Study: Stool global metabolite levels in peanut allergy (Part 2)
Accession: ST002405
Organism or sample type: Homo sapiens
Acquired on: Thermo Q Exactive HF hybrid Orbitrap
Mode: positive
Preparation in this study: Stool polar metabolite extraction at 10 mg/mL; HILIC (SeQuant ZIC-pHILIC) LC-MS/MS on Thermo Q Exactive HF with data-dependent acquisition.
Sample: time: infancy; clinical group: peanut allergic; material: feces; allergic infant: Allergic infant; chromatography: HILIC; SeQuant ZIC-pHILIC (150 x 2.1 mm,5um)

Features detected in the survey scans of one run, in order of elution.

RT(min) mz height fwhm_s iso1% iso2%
6.91 242.1142 1.8e5 24 - -
6.91 354.1658 1.8e5 8 - -
6.91 432.1982 1.7e5 21 - -
6.91 226.1196 1.6e5 23 - -
6.91 214.0906 1.5e5 51 - -
6.94 72.0815 6.6e5 41 - -
6.94 141.0354 5.3e5 19 - -
6.94 493.2269 4.1e5 20 22 -
6.94 337.1411 2.4e5 13 - -
6.94 326.0374 2.1e5 12 - -
6.94 213.0992 2.1e5 18 - -
6.94 239.0996 1.7e5 15 - -
6.96 393.1829 7.5e5 24 - -
6.96 171.1129 5.9e5 39 - -
6.96 107.0497 5.8e5 19 - -
6.96 207.1135 5.7e5 14 - -
6.96 166.0510 4.9e5 27 - -
6.96 142.0633 3.7e5 18 - -
6.96 306.1673 3.4e5 15 - -
6.96 192.1233 2.4e5 16 - -
6.96 256.1431 1.9e5 23 - -
6.99 144.0811 7.1e5 13 - -
6.99 141.0960 5.6e5 15 - -
6.99 149.0602 4.9e5 16 - -
6.99 457.2996 4.7e5 13 45 -
6.99 165.5792 4.6e5 13 - -
6.99 131.0492 4.4e5 13 - -
6.99 166.5961 4.1e5 16 - -
6.99 331.1649 3.6e5 15 - -
6.99 174.1126 3.5e5 6 - -
6.99 457.3053 3.4e5 13 - -
6.99 166.1082 3.3e5 24 - -
6.99 229.9803 3.0e5 18 - -
6.99 228.3332 2.8e5 16 - -
6.99 70.0659 2.8e5 11 - -
6.99 478.2378 2.7e5 20 - -
6.99 193.0972 2.1e5 10 - -
6.99 126.0665 1.8e5 11 - -
6.99 360.2676 1.7e5 16 - -
6.99 291.1921 1.7e5 8 - -
